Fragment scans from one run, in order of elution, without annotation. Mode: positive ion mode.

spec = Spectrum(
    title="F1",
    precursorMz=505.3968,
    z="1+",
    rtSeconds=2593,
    m_z=np.array([487.5316, 460.3521, 283.0835, 281.0837, 488.5320, 417.2651, 282.0870, 486.5510, 447.3239, 445.5347, 424.3801, 461.3352, 442.2828, 469.5443, 418.1456, 489.2243, 429.3893, 267.3312, 375.3224, 373.3008, 221.1059, 431.1867, 441.2597, 343.1360, 428.4307, 497.0987, 386.3916, 367.3853, 470.4857, 446.3341, 155.0471, 366.3954, 137.1034, 415.1423, 451.0067, 415.9710]),
    relInt=np.array([100, 64, 56, 53, 29, 28, 20, 19, 16, 14, 13, 13, 13, 11, 10, 9, 9, 9, 8, 7, 7, 6, 6, 6, 5, 5, 5, 5, 5, 5, 5, 4, 4, 4, 4, 4])
)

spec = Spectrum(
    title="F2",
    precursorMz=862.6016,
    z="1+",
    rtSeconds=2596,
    m_z=np.array([677.6147, 844.7212, 804.6008, 583.6646, 775.6663, 802.6466, 520.6202, 564.4204, 655.6365, 799.8085, 818.7471, 845.7109, 803.7101, 678.5330, 679.6493, 649.5847, 675.6735, 826.8499, 651.7169, 830.7350, 817.8462, 801.3052, 704.6271, 761.6365, 305.0867, 569.1200, 512.6016, 828.7828, 613.5469, 697.6356, 341.4241, 739.6775, 279.1297, 531.3281, 363.3733, 526.3884]),
    relInt=np.array([100, 41, 38, 24, 10, 8, 8, 7, 6, 6, 6, 5, 5, 5, 4, 4, 4, 4, 3, 3, 3, 3, 3, 3, 3, 3, 2, 2, 2, 2, 2, 2, 2, 2, 2, 2])
)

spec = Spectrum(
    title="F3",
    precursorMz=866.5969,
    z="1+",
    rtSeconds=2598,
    m_z=np.array([681.6304, 609.5991, 258.0798, 848.6696, 855.9485, 803.2845, 623.6262, 806.7549, 184.0713, 516.2729, 765.6167, 655.2030, 849.6155, 622.6371, 808.6340, 361.3782, 768.7043, 683.5135, 830.6456, 350.2459, 767.7390, 608.8360, 834.7046, 610.4060, 627.6538, 636.5204, 778.5756, 446.3441, 746.0619, 821.7572, 467.3463, 725.8970, 789.8992, 726.7180, 341.3474, 784.6727]),
    relInt=np.array([100, 47, 30, 23, 17, 14, 14, 13, 11, 10, 10, 10, 9, 9, 8, 7, 7, 6, 6, 6, 5, 5, 5, 5, 5, 5, 5, 5, 5, 5, 4, 4, 4, 4, 4, 4])
)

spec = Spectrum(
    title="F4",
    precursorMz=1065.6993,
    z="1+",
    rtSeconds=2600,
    m_z=np.array([1047.8872, 522.6293, 520.6516, 846.6437, 264.2545, 633.0125, 521.5619, 504.6656, 683.4856, 783.6514, 503.7677, 1006.6570, 893.7096, 627.5659, 496.5312, 1002.1732, 849.8408, 862.9512, 913.8058, 1008.7762, 1046.0204, 721.8540, 351.3348, 703.6152, 902.7969, 936.0620, 941.7025, 901.5756, 708.5391, 793.6830, 969.5116, 1005.6478, 1031.0581, 861.5563, 830.7296, 266.2559]),
    relInt=np.array([100, 56, 48, 36, 31, 27, 25, 23, 23, 22, 19, 19, 17, 17, 16, 16, 16, 15, 14, 14, 13, 13, 13, 13, 13, 13, 12, 11, 11, 11, 11, 11, 11, 10, 10, 10])
)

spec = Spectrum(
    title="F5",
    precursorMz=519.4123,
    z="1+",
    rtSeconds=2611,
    m_z=np.array([501.4774, 474.3555, 503.1908, 456.2610, 415.1339, 281.1340, 438.3038, 443.3280, 393.1616, 461.3306, 297.0971, 262.3103, 502.4337, 484.2140, 459.5041, 483.4068, 510.2972, 441.3611, 477.3140, 379.4062, 163.0872, 279.1564, 491.4124, 416.0341, 431.2288, 195.0016, 445.4020, 264.1790, 473.5000, 485.4417, 293.1891, 351.3526, 396.1111, 151.0154, 310.2098, 303.2802]),
    relInt=np.array([100, 34, 16, 14, 11, 9, 8, 7, 7, 7, 6, 6, 6, 6, 5, 5, 5, 4, 4, 4, 4, 4, 4, 3, 3, 3, 3, 3, 3, 3, 3, 3, 3, 3, 3, 3])
)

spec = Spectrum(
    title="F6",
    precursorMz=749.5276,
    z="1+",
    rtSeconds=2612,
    m_z=np.array([184.0143, 577.5320, 578.5663, 731.6321, 690.5487, 576.6163, 691.5165, 564.6279, 651.7549, 184.9891, 339.3200, 365.2271, 732.6813, 391.2862, 364.3861, 608.6859, 686.7607, 386.3790, 689.4418, 718.0554, 668.5511, 617.4415, 493.3777, 673.6593, 390.3063, 623.6216, 704.6304, 609.6831, 465.3445, 615.7476, 505.4032, 566.5967, 652.8262, 723.5875, 475.4816, 511.4138]),
    relInt=np.array([100, 90, 80, 72, 40, 31, 31, 22, 13, 13, 10, 8, 7, 7, 7, 7, 7, 7, 6, 6, 6, 6, 5, 5, 5, 5, 5, 4, 4, 4, 4, 4, 4, 4, 4, 4])
)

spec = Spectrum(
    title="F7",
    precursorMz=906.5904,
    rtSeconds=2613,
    m_z=np.array([848.5851, 429.1246, 888.5642, 355.1257, 601.5739, 889.4250, 341.1540, 651.5918, 585.5384, 721.6052, 356.1667, 861.6777, 647.6837, 646.6106, 430.0945, 267.1201, 577.3459, 846.5807, 627.7233, 544.3281, 843.8518, 832.8384, 281.0798, 653.6244, 872.6842, 723.7793, 287.0577, 890.3323, 586.5504, 325.0414, 607.6017, 484.3492, 876.5258, 604.6064, 803.7947, 652.6724]),
    relInt=np.array([100, 88, 46, 37, 34, 32, 22, 22, 14, 14, 11, 10, 10, 10, 9, 9, 8, 7, 7, 6, 6, 6, 6, 6, 6, 6, 5, 5, 5, 5, 5, 5, 5, 5, 5, 5])
)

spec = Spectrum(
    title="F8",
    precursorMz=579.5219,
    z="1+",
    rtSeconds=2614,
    m_z=np.array([266.2146, 265.2154, 240.1653, 239.1908, 267.1923, 322.2782, 248.2061, 505.5406, 504.5109, 247.2112, 323.2281, 321.3425, 135.0272, 241.2187, 151.0958, 165.1729, 249.1848, 137.0464, 149.0549, 123.1422, 136.0011, 561.5043, 163.1314, 222.1779, 523.6147, 150.1412, 221.2126, 152.1686, 166.1514, 138.1329, 121.1375, 522.5780, 124.0616, 192.2132, 164.1480, 179.2239]),
    relInt=np.array([100, 73, 43, 40, 30, 27, 18, 17, 15, 15, 14, 14, 11, 10, 9, 7, 7, 7, 6, 6, 6, 5, 4, 4, 4, 4, 4, 4, 3, 3, 3, 3, 3, 3, 3, 3])
)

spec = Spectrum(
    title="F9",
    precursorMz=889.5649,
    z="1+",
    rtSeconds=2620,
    m_z=np.array([629.5930, 628.7312, 704.7156, 627.6703, 871.7208, 831.5992, 343.3331, 341.3813, 344.3463, 829.6583, 604.4255, 630.6230, 342.3720, 269.2560, 610.6860, 704.0227, 585.4745, 270.2434, 584.4274, 565.4439, 626.9886, 609.7861, 857.7758, 795.5660, 651.5919, 287.2211, 742.2528]),
    relInt=np.array([100, 39, 20, 20, 13, 6, 5, 5, 4, 4, 4, 4, 3, 3, 2, 2, 2, 2, 2, 2, 2, 2, 1, 1, 1, 1, 1])
)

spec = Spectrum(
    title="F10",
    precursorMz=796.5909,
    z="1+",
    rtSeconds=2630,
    m_z=np.array([579.5388, 578.6212, 577.6200, 625.5548, 580.2871, 624.6713, 552.5582]),
    relInt=np.array([100, 35, 17, 14, 5, 1, 1])
)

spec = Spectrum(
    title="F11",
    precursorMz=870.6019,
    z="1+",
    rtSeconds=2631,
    m_z=np.array([653.6443, 577.5412, 652.6331, 852.6307, 685.5323, 651.6333, 183.9700, 810.6405, 812.7191, 342.3845, 825.6208, 341.3307, 807.5110, 671.6517, 626.5966, 566.0037, 838.6864, 387.4064, 605.5385, 578.3633, 386.3972, 496.4279, 738.4036, 479.1873, 834.9652, 796.7778, 728.6603, 770.5442, 499.2859, 625.5264, 569.3573, 776.6287, 583.5094]),
    relInt=np.array([100, 57, 20, 16, 12, 12, 6, 5, 4, 3, 3, 3, 3, 2, 2, 2, 2, 2, 2, 2, 1, 1, 1, 1, 1, 1, 1, 1, 1, 1, 1, 1, 1])
)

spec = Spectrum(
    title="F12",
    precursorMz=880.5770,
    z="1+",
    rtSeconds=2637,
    m_z=np.array([183.9762, 822.5524, 636.5696, 577.5723, 862.6788, 835.6648, 568.3065, 552.3884, 635.6506, 793.6141, 823.2909, 184.8306, 695.5538, 652.6663, 569.4302, 627.6791, 550.4344, 570.4264, 820.5748, 350.4045, 817.8507, 351.2883, 637.6464, 387.2811, 623.6753, 863.7560, 781.8855, 578.7197, 835.0315, 844.7299, 185.9726, 575.7363, 625.6024]),
    relInt=np.array([100, 58, 20, 6, 6, 5, 4, 4, 4, 4, 3, 3, 3, 3, 3, 3, 3, 3, 2, 2, 2, 1, 1, 1, 1, 1, 1, 1, 1, 1, 1, 1, 1])
)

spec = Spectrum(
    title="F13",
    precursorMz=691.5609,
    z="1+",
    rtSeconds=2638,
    m_z=np.array([184.0721, 185.0759, 186.0764, 124.9992, 104.1062]),
    relInt=np.array([100, 28, 12, 4, 1])
)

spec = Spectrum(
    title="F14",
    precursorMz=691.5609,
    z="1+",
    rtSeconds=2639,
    m_z=np.array([184.0050, 185.0008, 673.6105, 186.0157, 672.6796, 522.5218, 593.6785]),
    relInt=np.array([100, 30, 15, 14, 2, 2, 2])
)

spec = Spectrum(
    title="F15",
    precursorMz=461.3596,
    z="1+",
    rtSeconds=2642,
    m_z=np.array([289.1075, 303.1568, 141.0493, 155.0947, 99.1261, 307.1704, 321.1596, 85.0997, 148.9702, 113.1544, 287.9913, 443.4258, 398.2688, 289.9329, 301.0847, 444.3223]),
    relInt=np.array([100, 78, 51, 50, 24, 23, 22, 20, 14, 6, 3, 3, 1, 1, 1, 1])
)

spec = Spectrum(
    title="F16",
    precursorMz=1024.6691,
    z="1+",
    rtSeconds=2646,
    m_z=np.array([1006.6909, 520.6447, 1007.7188, 682.6111, 836.6777, 931.0446, 980.8022, 873.8091, 983.1115, 645.9375, 890.6290, 843.9781, 965.0469, 1015.8844, 924.8755, 966.9614, 678.7847, 747.8679, 863.6200, 708.6377, 538.8713, 633.5881, 426.1243, 861.4352, 935.8180, 564.4221, 834.6919, 884.7220, 831.9581, 525.7625, 644.7012, 1024.6562, 503.4103, 629.7012, 785.7822, 746.5786]),
    relInt=np.array([100, 15, 8, 7, 6, 6, 5, 5, 5, 5, 4, 4, 4, 4, 4, 4, 4, 3, 3, 3, 3, 2, 2, 2, 2, 2, 2, 2, 2, 2, 2, 2, 2, 2, 2, 2])
)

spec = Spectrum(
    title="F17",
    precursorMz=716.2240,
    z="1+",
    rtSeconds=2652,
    m_z=np.array([429.0840, 667.1271, 183.9926, 681.2019, 445.0822, 371.0554, 355.0820, 651.1316, 519.1893, 297.1155, 281.0835, 698.6111, 665.8058, 341.0633, 547.6311, 697.8706, 223.0690, 699.4563, 430.0917, 575.5437, 503.1561, 617.5928, 295.2337, 579.5920, 682.3534, 668.1821, 207.0411, 267.0584, 671.5151, 653.5854]),
    relInt=np.array([100, 78, 68, 51, 48, 27, 26, 10, 8, 7, 7, 6, 4, 4, 3, 3, 2, 2, 2, 2, 1, 1, 1, 1, 1, 1, 1, 1, 1, 1])
)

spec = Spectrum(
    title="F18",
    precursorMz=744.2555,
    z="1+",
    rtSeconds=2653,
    m_z=np.array([429.1165, 445.1265, 667.1227, 184.0104, 681.2363, 355.0499, 371.0745, 684.5186, 281.0817, 297.1221, 651.0829, 519.2080, 341.0157, 726.5870, 185.0195, 685.5262, 666.0096, 223.0633, 525.4171, 564.4875, 687.5640, 688.4169, 206.9559, 526.4306, 725.6149, 603.6028, 619.5203, 266.9827, 565.4907, 727.2518, 560.6259, 428.1029, 185.9538, 680.0834, 198.0429, 384.2857]),
    relInt=np.array([100, 38, 36, 31, 30, 27, 26, 10, 8, 7, 6, 6, 6, 5, 4, 4, 4, 3, 3, 3, 2, 2, 2, 2, 2, 2, 2, 1, 1, 1, 1, 1, 1, 1, 1, 1])
)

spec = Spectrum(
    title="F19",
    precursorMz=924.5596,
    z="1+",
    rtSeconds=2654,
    m_z=np.array([653.6459, 906.5402, 652.5807, 664.4777, 861.4940, 907.6379, 663.3893, 651.7988, 864.4899, 823.4658, 625.6418, 682.5594, 881.2759, 391.2758, 600.7847, 783.5055, 825.5999, 516.5807, 537.7064, 752.6440, 843.8207, 784.4722, 782.8087, 577.5687, 495.4968, 619.4286, 502.6794, 276.0641, 484.5290, 327.1979, 628.7513, 719.7037, 654.3442, 518.1483, 296.0933, 734.7107]),
    relInt=np.array([100, 66, 41, 31, 30, 28, 24, 24, 22, 16, 16, 16, 15, 14, 14, 13, 12, 12, 11, 11, 11, 11, 11, 11, 11, 11, 11, 10, 10, 10, 10, 9, 9, 9, 9, 9])
)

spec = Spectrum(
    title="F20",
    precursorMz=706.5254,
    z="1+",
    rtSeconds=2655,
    m_z=np.array([184.0232, 185.0186, 185.9812, 688.6844, 608.5286]),
    relInt=np.array([100, 25, 11, 1, 1])
)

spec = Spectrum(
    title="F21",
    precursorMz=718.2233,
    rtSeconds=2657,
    m_z=np.array([669.1948, 431.1155, 683.2048, 429.1065, 184.0517, 447.1500, 430.1140, 445.2262, 357.0736, 373.1066, 446.1869, 355.1178, 371.0711, 653.1869, 667.9518, 185.0645, 356.1495, 372.1458, 700.7234, 281.0364, 521.2068, 299.0699, 283.1193, 341.0809, 297.0821, 520.5846, 699.6245, 652.4170, 223.1873, 298.1631, 505.2501, 225.0550, 341.9571, 684.1647, 282.1039, 667.0442]),
    relInt=np.array([100, 69, 54, 40, 39, 33, 29, 17, 15, 13, 12, 10, 10, 8, 8, 7, 6, 6, 6, 6, 5, 5, 4, 3, 3, 3, 3, 2, 2, 2, 2, 2, 2, 2, 2, 2])
)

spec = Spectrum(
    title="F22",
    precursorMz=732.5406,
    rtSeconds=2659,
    m_z=np.array([184.0519, 185.0112, 186.0192]),
    relInt=np.array([100, 27, 10])
)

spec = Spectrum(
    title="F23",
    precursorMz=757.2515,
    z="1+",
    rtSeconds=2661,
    m_z=np.array([184.0178, 697.5475, 185.0395, 186.0481, 698.4974, 739.7549, 738.6909, 573.4881, 658.3817, 616.4874, 538.2916, 441.4087, 615.5084, 721.7412, 187.2109, 696.5526, 699.6268, 583.6677, 582.3214, 195.1256, 437.3649, 603.5793, 494.4207, 660.7063, 574.6356, 598.5531, 533.7539, 599.8799, 656.7787, 540.3739, 579.3210, 664.1262, 659.5889, 444.1755, 663.5140, 470.4085]),
    relInt=np.array([100, 35, 22, 14, 13, 11, 7, 4, 4, 3, 3, 3, 3, 2, 2, 2, 2, 2, 2, 2, 2, 2, 2, 2, 2, 1, 1, 1, 1, 1, 1, 1, 1, 1, 1, 1])
)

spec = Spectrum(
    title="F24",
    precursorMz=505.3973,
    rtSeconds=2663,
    m_z=np.array([487.4259, 460.3723, 488.4227, 445.3125, 459.5369, 283.0867, 280.9573, 447.3021, 431.4514, 406.4370, 424.3685, 469.4109, 331.4129, 282.0863, 442.4155, 341.3426, 375.2283, 417.0452, 475.2960, 401.1292, 461.4153, 441.7869, 234.0996, 139.0523, 357.2193, 157.0794, 448.0223, 416.1670, 335.2805, 489.1728, 356.1727, 462.4888, 142.9948, 449.1686, 369.3192, 333.3192]),
    relInt=np.array([100, 97, 30, 24, 23, 20, 18, 16, 15, 13, 12, 12, 10, 10, 10, 9, 9, 9, 9, 8, 8, 7, 7, 7, 6, 6, 6, 6, 6, 6, 5, 5, 5, 5, 5, 5])
)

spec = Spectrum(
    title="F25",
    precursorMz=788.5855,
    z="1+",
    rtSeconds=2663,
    m_z=np.array([603.5840, 647.5566, 730.5918, 183.9886, 770.6372, 616.6056, 732.5073, 575.6572, 729.4844, 728.6613, 399.2876, 769.7765]),
    relInt=np.array([100, 27, 19, 16, 7, 5, 3, 2, 1, 1, 1, 1])
)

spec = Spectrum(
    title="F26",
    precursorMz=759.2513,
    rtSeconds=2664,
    m_z=np.array([184.0144, 281.0147, 504.1702, 430.1180, 282.0329, 741.7833, 503.0818, 185.0657, 740.6803, 429.2059, 699.6370, 700.5579, 415.2849, 356.1026, 742.6786, 416.1234, 342.0573, 678.7341, 355.1686, 520.6754, 445.1882, 341.1587, 701.6318, 496.4567, 367.4242]),
    relInt=np.array([100, 12, 11, 9, 8, 7, 7, 7, 5, 5, 5, 5, 3, 2, 2, 2, 2, 2, 1, 1, 1, 1, 1, 1, 1])
)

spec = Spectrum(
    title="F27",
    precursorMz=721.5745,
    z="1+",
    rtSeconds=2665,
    m_z=np.array([184.0253, 703.6531, 185.0195, 185.9810, 702.7275]),
    relInt=np.array([100, 26, 25, 11, 2])
)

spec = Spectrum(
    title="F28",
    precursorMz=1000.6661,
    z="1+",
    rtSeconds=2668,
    m_z=np.array([982.8306, 800.6000, 942.6321, 924.8741, 940.4596, 735.4823, 565.5475, 981.8127, 895.6041, 592.6147, 925.7302, 645.6937, 629.5353, 637.4930, 926.7644, 740.6630, 437.1301, 902.6406, 731.6206, 374.0949, 806.7372, 361.4311, 968.8661, 831.7882, 956.6166, 915.5394, 888.4778, 837.5852, 390.1923, 799.2112, 472.2096, 868.6667, 661.8058, 493.4551, 465.1879, 673.5245]),
    relInt=np.array([100, 53, 45, 40, 37, 36, 34, 33, 28, 28, 27, 25, 23, 23, 23, 21, 21, 20, 20, 20, 20, 19, 18, 18, 18, 18, 17, 16, 16, 16, 16, 16, 16, 15, 15, 15])
)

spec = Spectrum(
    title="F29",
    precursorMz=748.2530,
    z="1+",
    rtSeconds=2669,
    m_z=np.array([184.0135, 433.0765, 431.1070, 670.9783, 685.0905, 432.0997, 730.5745, 729.7079, 496.4618, 449.1504, 447.1052, 357.0244, 688.6028, 448.1268, 649.4811, 430.1018, 373.1090, 429.0791, 359.1318, 372.0039, 563.6771, 185.0360, 355.1002, 523.2195, 576.6760, 374.1965, 358.0570, 689.5458, 685.8534, 446.1914, 521.2142, 375.1621, 343.0552, 577.6191, 445.2136, 564.4323]),
    relInt=np.array([100, 59, 57, 53, 50, 35, 31, 25, 23, 22, 22, 21, 18, 15, 15, 14, 14, 13, 12, 12, 12, 9, 7, 7, 7, 7, 6, 6, 5, 5, 5, 5, 5, 4, 4, 4])
)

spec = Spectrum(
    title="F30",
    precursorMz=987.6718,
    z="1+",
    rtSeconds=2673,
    m_z=np.array([624.4323, 799.4871, 783.5771, 628.6793, 564.3827, 219.0734, 767.6201, 362.2337, 743.5178, 828.6434, 627.6382, 929.7727, 579.4353, 787.6182, 686.4871, 969.6417, 346.1542, 580.3577, 468.3069, 466.2274, 583.3827, 625.3458, 630.1447, 592.4136, 742.5990, 925.7427, 800.7053, 203.0693, 632.4413, 768.7203, 687.5009, 716.4500, 861.6466, 567.3157, 525.3768, 524.2885]),
    relInt=np.array([100, 63, 46, 25, 16, 15, 14, 10, 9, 9, 9, 8, 8, 7, 5, 4, 3, 3, 3, 2, 2, 2, 2, 2, 2, 2, 2, 2, 2, 1, 1, 1, 1, 1, 1, 1])
)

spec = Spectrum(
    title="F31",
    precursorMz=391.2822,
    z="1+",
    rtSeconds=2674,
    m_z=np.array([279.1685, 148.9668, 113.1082, 261.0811, 166.9903, 373.4048, 280.0764, 346.2763, 233.0349, 328.3055, 374.3290, 331.2817, 259.9644, 289.2918]),
    relInt=np.array([100, 90, 35, 24, 22, 7, 3, 2, 2, 2, 1, 1, 1, 1])
)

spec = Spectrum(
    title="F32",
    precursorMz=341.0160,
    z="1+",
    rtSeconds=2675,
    m_z=np.array([324.9068, 285.2375, 267.2357, 323.2116, 109.0186, 322.3641, 83.1113, 137.0754, 111.1191, 281.3424, 81.0722, 123.0654, 249.2603, 265.2755, 295.2638, 151.1538, 247.2426, 299.2250, 305.1875, 296.2211, 325.9615, 304.3357, 167.1386, 125.1477, 165.1436, 103.1326, 135.1078, 99.0405, 149.0833, 223.1266, 193.2307, 153.0515, 208.2443, 187.2260, 280.2459, 279.2247]),
    relInt=np.array([100, 63, 35, 25, 20, 18, 14, 14, 13, 12, 12, 11, 11, 8, 7, 5, 5, 5, 5, 5, 4, 4, 4, 3, 3, 3, 2, 2, 2, 2, 2, 2, 2, 2, 2, 2])
)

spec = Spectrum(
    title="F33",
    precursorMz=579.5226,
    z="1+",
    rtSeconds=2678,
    m_z=np.array([266.1923, 265.2087, 267.2303, 240.1656, 239.1624, 505.5845, 248.2008, 241.1922, 322.2457, 323.2826, 247.2330, 134.9866, 321.3511, 504.5094, 136.0099, 151.1177, 121.0767, 249.2968, 149.1008, 163.1008, 561.5957, 221.2322, 152.0930, 137.0974, 165.1847, 123.1130, 153.0547, 523.6407, 124.0548, 150.0747, 122.0348, 166.0868, 125.1501, 222.2526, 179.1769, 237.2212]),
    relInt=np.array([100, 67, 44, 40, 35, 20, 19, 17, 16, 13, 11, 10, 8, 8, 7, 7, 7, 7, 7, 6, 6, 6, 6, 6, 5, 5, 4, 4, 4, 4, 4, 3, 3, 3, 3, 3])
)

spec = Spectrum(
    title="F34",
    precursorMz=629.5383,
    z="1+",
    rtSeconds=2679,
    m_z=np.array([342.3070, 341.3168, 343.2945, 270.2444, 269.2357, 344.1859, 203.1092, 271.2302, 204.1610, 396.3699, 611.5269, 288.2728, 345.3299, 340.3336]),
    relInt=np.array([100, 62, 47, 6, 5, 3, 3, 3, 2, 2, 2, 2, 1, 1])
)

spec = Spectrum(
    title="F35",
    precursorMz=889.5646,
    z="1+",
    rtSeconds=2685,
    m_z=np.array([629.5813, 628.5819, 704.6343, 627.5929, 871.7793, 831.6877, 343.2477, 341.2819, 344.2958, 844.4873, 703.7374, 561.6284, 830.7582, 829.6067, 345.3019, 813.6187, 342.3587, 571.4462, 513.5347, 857.6339, 605.4195, 872.8688, 647.5636, 630.5751, 731.6410, 269.1551, 609.6508, 604.4074, 730.6404, 815.8702, 705.5154, 788.5731]),
    relInt=np.array([100, 35, 24, 22, 9, 8, 5, 5, 4, 3, 3, 3, 3, 2, 2, 2, 2, 2, 2, 2, 1, 1, 1, 1, 1, 1, 1, 1, 1, 1, 1, 1])
)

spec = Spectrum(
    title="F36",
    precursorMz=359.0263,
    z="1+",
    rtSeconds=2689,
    m_z=np.array([314.2309, 341.3193, 342.2017, 317.1593, 313.2821, 340.3167, 247.0742, 246.2294, 296.1650, 285.1732, 133.1087, 303.2388, 316.3034, 163.0363, 237.1004, 130.0741, 295.1087, 119.0335, 174.9661, 299.0551, 356.2410, 282.0955, 122.0282, 199.2489, 276.0558, 165.0998, 149.1251, 255.1156, 222.0998, 241.1986, 289.0079, 158.0137, 236.0456, 179.0851, 137.9608, 344.1936]),
    relInt=np.array([100, 94, 35, 34, 32, 29, 24, 22, 22, 15, 14, 14, 12, 11, 11, 10, 10, 10, 10, 9, 9, 9, 8, 8, 7, 7, 7, 6, 6, 6, 6, 6, 6, 6, 5, 5])
)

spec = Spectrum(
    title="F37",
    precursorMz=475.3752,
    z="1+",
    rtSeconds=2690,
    m_z=np.array([289.0361, 307.1457, 141.0315, 303.1089, 155.0352, 317.2173, 335.2064, 169.1137, 321.2096, 85.0808, 457.3593, 113.0682, 419.3058, 339.2482, 148.9859, 417.2955, 167.0106, 458.3213, 430.2336, 316.1492, 415.1321, 363.2360, 412.3136, 348.3116, 466.3585, 302.0347, 111.1231, 308.0360, 237.2318, 127.0194, 401.1981, 395.3582, 440.3796, 399.4519, 443.3405, 300.1686]),
    relInt=np.array([100, 63, 63, 60, 51, 40, 34, 33, 30, 26, 25, 23, 21, 19, 15, 6, 5, 4, 4, 4, 4, 3, 3, 3, 2, 2, 2, 2, 2, 2, 2, 2, 2, 1, 1, 1])
)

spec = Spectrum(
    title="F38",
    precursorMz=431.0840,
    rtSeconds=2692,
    m_z=np.array([342.9888, 342.0432, 341.0140, 361.0066, 320.9219, 318.9289, 359.9912]),
    relInt=np.array([100, 37, 23, 3, 3, 1, 1])
)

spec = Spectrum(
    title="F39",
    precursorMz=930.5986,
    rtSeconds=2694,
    m_z=np.array([651.5948, 627.5776, 912.9341, 872.6790, 670.7651, 625.6523, 752.7063, 843.5963, 914.0410, 847.0262, 354.1342, 768.7219, 604.6179, 745.7028, 724.6464, 867.7986, 286.9166, 649.5593, 819.9995, 710.7175, 342.3616, 838.5662, 648.7479, 623.5547, 885.7212, 785.5133, 403.3740, 889.6394, 454.4616, 526.6179, 861.9803, 462.4016, 397.3431, 391.6988, 803.4110, 535.2775]),
    relInt=np.array([100, 84, 82, 70, 60, 51, 47, 33, 32, 24, 23, 22, 22, 21, 20, 20, 18, 18, 16, 15, 15, 15, 14, 13, 13, 13, 13, 13, 12, 12, 12, 11, 11, 10, 10, 10])
)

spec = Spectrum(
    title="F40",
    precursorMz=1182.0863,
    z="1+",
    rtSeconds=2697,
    m_z=np.array([1165.1292, 701.0641, 601.0863, 673.0959, 573.1639, 1163.8252, 1162.8550, 1052.3335, 701.9290, 574.5153, 601.9567, 893.6400, 1166.9099, 602.9556, 619.1757, 844.0507, 877.5659, 657.5310, 573.8098, 825.8225]),
    relInt=np.array([100, 59, 44, 19, 17, 11, 4, 3, 3, 2, 2, 2, 1, 1, 1, 1, 1, 1, 1, 1])
)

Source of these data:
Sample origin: Mus musculus
MS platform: LTQ Orbitrap Velos Pro
Method: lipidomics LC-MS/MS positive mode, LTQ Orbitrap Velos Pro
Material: lung
Time: 7 days
Title: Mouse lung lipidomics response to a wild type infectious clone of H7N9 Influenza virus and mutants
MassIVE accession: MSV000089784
